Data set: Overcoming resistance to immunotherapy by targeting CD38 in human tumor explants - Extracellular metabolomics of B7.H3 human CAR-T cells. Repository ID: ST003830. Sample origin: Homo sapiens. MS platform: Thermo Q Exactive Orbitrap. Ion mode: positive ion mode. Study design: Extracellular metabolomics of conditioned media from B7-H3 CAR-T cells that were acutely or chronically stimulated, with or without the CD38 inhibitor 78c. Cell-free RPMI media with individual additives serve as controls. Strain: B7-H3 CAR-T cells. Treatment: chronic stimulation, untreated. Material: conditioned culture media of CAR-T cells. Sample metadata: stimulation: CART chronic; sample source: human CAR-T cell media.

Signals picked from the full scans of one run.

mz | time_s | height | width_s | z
317.146 | 581 | 4.9e5 | 16 | -
247.165 | 581 | 4.8e5 | 12 | -
175.119 | 582 | 1.9e6 | 23 | -
365.106 | 582 | 1.5e6 | 23 | -
324.068 | 582 | 1.2e6 | 18 | -
311.095 | 582 | 8.9e5 | 14 | -
150.014 | 582 | 7.6e5 | 8 | -
157.074 | 584 | 1.1e6 | 21 | -
115.076 | 584 | 4.2e5 | 71 | -
305.146 | 585 | 3.5e6 | 14 | 1
142.098 | 585 | 7.3e5 | 17 | -
106.054 | 585 | 6.8e5 | 9 | -
180.062 | 585 | 6.6e5 | 12 | -
179.082 | 585 | 5.1e5 | 39 | -
250.051 | 585 | 3.9e5 | 28 | -
107.053 | 586 | 2.8e6 | 9 | 1
235.129 | 586 | 2.1e6 | 10 | -
150.076 | 586 | 1.3e6 | 9 | -
175.108 | 586 | 1.2e6 | 9 | -
315.154 | 586 | 1.2e6 | 10 | -
106.046 | 586 | 6.5e5 | 8 | -
117.066 | 586 | 5.7e5 | 13 | -
399.145 | 586 | 5.4e5 | 10 | -
110.057 | 587 | 3.0e6 | 9 | -
216.063 | 587 | 1.8e6 | 10 | -
384.115 | 587 | 1.1e6 | 13 | -
194.085 | 587 | 1.1e6 | 40 | -
257.077 | 587 | 6.5e5 | 22 | -
243.074 | 587 | 6.4e5 | 9 | -
79.043 | 587 | 6.0e5 | 10 | -
227.103 | 587 | 4.9e5 | 32 | -
353.119 | 587 | 4.4e5 | 21 | -
228.098 | 587 | 4.1e5 | 20 | -
332.145 | 587 | 3.8e5 | 24 | -
495.126 | 587 | 3.7e5 | 13 | -
130.098 | 588 | 1.1e6 | 29 | -
130.045 | 588 | 9.7e5 | 10 | -
224.067 | 588 | 8.8e5 | 9 | -
252.108 | 588 | 5.3e5 | 15 | -
152.082 | 588 | 4.4e5 | 21 | -
113.071 | 589 | 3.6e6 | 6 | -
136.064 | 590 | 3.7e6 | 6 | -
70.065 | 590 | 8.7e5 | 7 | -
133.097 | 590 | 5.8e5 | 16 | -
317.083 | 592 | 2.0e6 | 11 | 1
164.092 | 592 | 1.6e6 | 14 | -
339.065 | 592 | 6.8e5 | 11 | -
170.043 | 592 | 6.1e5 | 9 | -
300.130 | 592 | 4.7e5 | 14 | -
172.061 | 592 | 4.5e5 | 18 | -
149.058 | 593 | 2.6e6 | 10 | -
115.087 | 593 | 1.7e6 | 14 | -
206.056 | 593 | 1.7e6 | 11 | -
131.034 | 593 | 1.5e6 | 10 | -
114.055 | 593 | 1.4e6 | 20 | -
391.285 | 593 | 1.3e6 | 492 | -
153.071 | 593 | 7.7e5 | 10 | -
131.047 | 593 | 7.1e5 | 11 | -
226.038 | 593 | 6.6e5 | 13 | -
107.066 | 593 | 6.5e5 | 9 | -
391.183 | 593 | 5.5e5 | 10 | -
215.114 | 593 | 5.4e5 | 13 | -
252.083 | 593 | 4.9e5 | 9 | -
232.093 | 593 | 4.8e5 | 16 | -
158.093 | 593 | 4.2e5 | 25 | -
340.028 | 593 | 4.1e5 | 15 | -
190.098 | 593 | 4.0e5 | 33 | -
178.123 | 593 | 3.6e5 | 60 | -
192.025 | 594 | 1.8e6 | 14 | -
214.059 | 594 | 1.5e6 | 10 | -
125.000 | 594 | 9.2e5 | 10 | -
177.101 | 594 | 8.7e5 | 13 | -
85.029 | 594 | 8.0e5 | 14 | -
185.071 | 594 | 6.7e5 | 10 | -
211.057 | 594 | 6.4e5 | 10 | -
302.135 | 594 | 4.8e5 | 20 | -
165.078 | 594 | 4.6e5 | 13 | -
269.026 | 595 | 1.4e6 | 10 | -
148.013 | 595 | 1.1e6 | 6 | -
212.005 | 595 | 1.1e6 | 10 | -
184.083 | 595 | 1.0e6 | 10 | -
141.066 | 595 | 6.8e5 | 20 | -
184.067 | 595 | 6.5e5 | 5 | -
142.050 | 595 | 6.1e5 | 29 | -
89.055 | 595 | 5.0e5 | 11 | -
319.161 | 596 | 2.1e6 | 14 | 1
299.037 | 596 | 8.8e5 | 13 | -
263.124 | 596 | 7.7e5 | 20 | -
160.074 | 596 | 5.3e5 | 13 | -
200.056 | 596 | 4.2e5 | 20 | -
249.145 | 597 | 1.8e6 | 13 | 1
154.050 | 597 | 1.0e6 | 10 | -
200.103 | 597 | 8.3e5 | 15 | -
218.103 | 597 | 6.3e5 | 21 | -
256.093 | 599 | 1.3e6 | 18 | -
332.193 | 600 | 9.2e5 | 13 | -
246.156 | 600 | 4.4e5 | 23 | -
325.050 | 600 | 3.9e5 | 6 | -
142.123 | 600 | 3.8e5 | 149 | -
303.068 | 600 | 3.6e5 | 7 | -
259.140 | 601 | 1.9e6 | 17 | 1
271.140 | 601 | 9.6e5 | 15 | -
241.130 | 602 | 2.5e6 | 15 | 1
285.120 | 602 | 2.0e6 | 14 | 1
177.062 | 602 | 1.8e6 | 10 | -
178.009 | 602 | 1.3e6 | 12 | -
202.071 | 602 | 1.3e6 | 13 | -
273.003 | 602 | 1.1e6 | 12 | -
356.155 | 602 | 9.2e5 | 15 | -
275.088 | 602 | 9.1e5 | 18 | -
218.114 | 602 | 7.0e5 | 13 | -
164.056 | 602 | 6.1e5 | 25 | -
263.088 | 602 | 5.0e5 | 14 | -
252.134 | 602 | 4.8e5 | 17 | -
327.076 | 602 | 4.6e5 | 10 | -
219.134 | 602 | 4.0e5 | 15 | -
245.077 | 602 | 3.8e5 | 20 | -
139.055 | 603 | 2.8e6 | 9 | -
238.092 | 603 | 2.1e6 | 13 | -
74.024 | 603 | 1.8e6 | 9 | -
215.018 | 603 | 1.0e6 | 9 | -
289.052 | 603 | 6.7e5 | 9 | -
212.064 | 603 | 4.9e5 | 15 | -
92.047 | 603 | 4.1e5 | 8 | -
197.041 | 603 | 4.0e5 | 13 | -
311.034 | 603 | 4.0e5 | 7 | -
116.034 | 604 | 3.9e6 | 9 | -
157.061 | 604 | 7.8e5 | 8 | -
230.114 | 605 | 2.6e6 | 20 | -
300.645 | 605 | 1.6e6 | 110 | -
170.093 | 605 | 1.5e6 | 58 | -
260.074 | 605 | 8.1e5 | 15 | -
329.062 | 605 | 7.0e5 | 13 | -
88.087 | 605 | 4.0e5 | 60 | -
201.087 | 607 | 7.1e5 | 16 | -
204.098 | 607 | 6.0e5 | 17 | -
218.150 | 607 | 5.1e5 | 14 | -
191.139 | 607 | 4.5e5 | 14 | -
114.092 | 608 | 3.8e6 | 47 | -
321.093 | 608 | 1.5e6 | 14 | -
166.063 | 608 | 1.0e6 | 10 | -
244.093 | 608 | 5.1e5 | 15 | -
214.083 | 608 | 4.2e5 | 38 | -
166.060 | 608 | 4.0e5 | 16 | -
273.120 | 609 | 3.9e6 | 18 | 1
74.097 | 609 | 8.2e5 | 112 | -
152.048 | 609 | 6.9e5 | 99 | -
125.038 | 609 | 5.1e5 | 56 | -
289.140 | 609 | 4.5e5 | 32 | -
173.021 | 609 | 3.8e5 | 7 | -
271.104 | 610 | 9.7e5 | 12 | -
228.196 | 610 | 9.3e5 | 155 | -
124.041 | 610 | 3.7e5 | 70 | -
335.156 | 611 | 1.1e6 | 15 | -
287.110 | 611 | 6.2e5 | 13 | -
166.064 | 612 | 1.5e6 | 15 | -
172.072 | 612 | 5.9e5 | 13 | -
128.107 | 612 | 4.3e5 | 143 | -
232.129 | 612 | 4.1e5 | 13 | -
307.685 | 612 | 3.9e5 | 17 | -
234.109 | 613 | 2.6e6 | 15 | 1
292.103 | 613 | 2.6e6 | 15 | 1
324.059 | 613 | 1.2e6 | 14 | 1
148.072 | 613 | 7.7e5 | 12 | -
273.130 | 613 | 5.8e5 | 12 | -
275.135 | 615 | 1.7e6 | 12 | -
250.092 | 615 | 1.6e6 | 18 | -
210.035 | 615 | 1.0e6 | 16 | -
407.189 | 615 | 4.2e5 | 55 | -
166.130 | 615 | 4.2e5 | 13 | -
146.981 | 615 | 3.9e5 | 63 | -
263.135 | 616 | 2.5e6 | 13 | 1
234.077 | 616 | 1.4e6 | 56 | -
192.033 | 616 | 8.8e5 | 16 | -
348.022 | 616 | 4.9e5 | 20 | -
292.027 | 616 | 4.9e5 | 15 | -
172.116 | 616 | 4.3e5 | 73 | -
236.124 | 616 | 4.2e5 | 15 | -
146.027 | 616 | 3.7e5 | 16 | -
270.045 | 617 | 3.1e6 | 18 | -
188.053 | 617 | 1.7e6 | 14 | -
255.047 | 617 | 1.6e6 | 13 | -
298.101 | 617 | 1.6e6 | 9 | 1
112.051 | 617 | 1.0e6 | 15 | -
167.068 | 617 | 9.9e5 | 22 | -
383.085 | 617 | 6.6e5 | 9 | -
361.103 | 617 | 6.6e5 | 9 | -
244.048 | 617 | 6.4e5 | 18 | -
339.121 | 617 | 6.2e5 | 14 | -
277.029 | 617 | 5.9e5 | 12 | -
314.075 | 617 | 5.4e5 | 10 | -
137.071 | 617 | 4.5e5 | 35 | -
175.083 | 618 | 1.4e6 | 12 | -
160.108 | 618 | 1.3e6 | 48 | -
192.068 | 618 | 8.9e5 | 15 | -
269.049 | 618 | 8.2e5 | 18 | -
190.082 | 618 | 6.9e5 | 13 | -
190.119 | 618 | 6.9e5 | 18 | -
199.072 | 618 | 5.0e5 | 23 | -
343.161 | 618 | 3.7e5 | 12 | -
